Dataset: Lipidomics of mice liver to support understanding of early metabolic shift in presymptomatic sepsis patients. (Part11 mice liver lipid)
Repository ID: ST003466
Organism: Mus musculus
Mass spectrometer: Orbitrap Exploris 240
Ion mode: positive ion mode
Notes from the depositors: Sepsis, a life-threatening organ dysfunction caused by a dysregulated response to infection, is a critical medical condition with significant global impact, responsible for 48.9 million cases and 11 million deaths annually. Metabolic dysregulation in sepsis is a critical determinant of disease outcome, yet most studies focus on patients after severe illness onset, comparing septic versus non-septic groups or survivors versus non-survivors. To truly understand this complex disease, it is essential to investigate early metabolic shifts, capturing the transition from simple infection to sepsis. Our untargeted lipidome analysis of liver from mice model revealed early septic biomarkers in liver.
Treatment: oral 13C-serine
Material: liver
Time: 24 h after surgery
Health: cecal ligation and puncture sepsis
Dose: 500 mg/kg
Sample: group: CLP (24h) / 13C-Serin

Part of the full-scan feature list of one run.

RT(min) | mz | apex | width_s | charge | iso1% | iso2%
0.54 | 221.170 | 9.2e5 | 2 | - | - | -
0.54 | 241.215 | 5.3e5 | 3 | 2 | 36 | -
0.54 | 441.332 | 5.1e5 | 2 | - | - | -
0.54 | 235.185 | 4.2e5 | 3 | - | - | -
0.54 | 291.163 | 3.9e5 | 3 | - | - | -
0.54 | 276.158 | 3.0e5 | 3 | - | - | -
0.55 | 768.537 | 6.8e5 | 3 | - | - | -
0.55 | 362.759 | 6.3e5 | 3 | - | - | -
0.55 | 256.851 | 4.7e5 | 3 | - | - | -
0.55 | 469.364 | 2.9e5 | 3 | - | - | -
0.56 | 302.196 | 1.1e6 | 3 | 1 | 18 | -
0.56 | 346.222 | 8.3e5 | 3 | - | - | -
0.56 | 304.896 | 3.1e5 | 4 | - | - | -
0.58 | 272.186 | 2.4e6 | 3 | - | - | -
0.58 | 239.149 | 1.3e6 | 3 | - | - | -
0.58 | 283.175 | 1.2e6 | 3 | - | - | -
0.58 | 432.280 | 3.8e5 | 3 | - | - | -
0.59 | 526.362 | 1.1e6 | 2 | - | - | -
0.62 | 441.788 | 3.6e6 | 4 | - | - | -
0.62 | 227.449 | 2.1e6 | 5 | - | - | -
0.64 | 226.081 | 3.2e6 | 4 | - | - | -
0.64 | 444.384 | 2.2e6 | 3 | - | - | -
0.66 | 375.210 | 3.5e6 | 3 | - | - | -
0.66 | 367.269 | 1.4e6 | 2 | - | - | -
0.67 | 344.207 | 3.1e6 | 3 | - | - | -
0.67 | 442.337 | 1.2e6 | 2 | - | - | -
0.67 | 252.079 | 8.0e5 | 2 | - | - | -
0.68 | 228.196 | 1.0e6 | 3 | - | - | -
0.68 | 572.287 | 4.4e5 | 2 | - | - | -
0.69 | 357.215 | 1.2e6 | 3 | - | - | -
0.71 | 473.071 | 2.8e6 | 3 | - | - | -
0.71 | 268.999 | 1.8e6 | 3 | - | - | -
0.71 | 388.394 | 4.9e5 | 3 | - | - | -
0.72 | 376.259 | 3.1e6 | 3 | - | - | -
0.72 | 627.385 | 1.3e6 | 3 | - | - | -
0.73 | 446.254 | 3.3e6 | 3 | 1 | 22 | -
0.73 | 514.297 | 2.2e6 | 4 | 1 | 26 | 38
0.73 | 219.095 | 1.6e6 | 3 | - | - | -
0.73 | 297.105 | 7.9e5 | 4 | - | - | -
0.73 | 297.134 | 4.9e5 | 5 | - | - | -
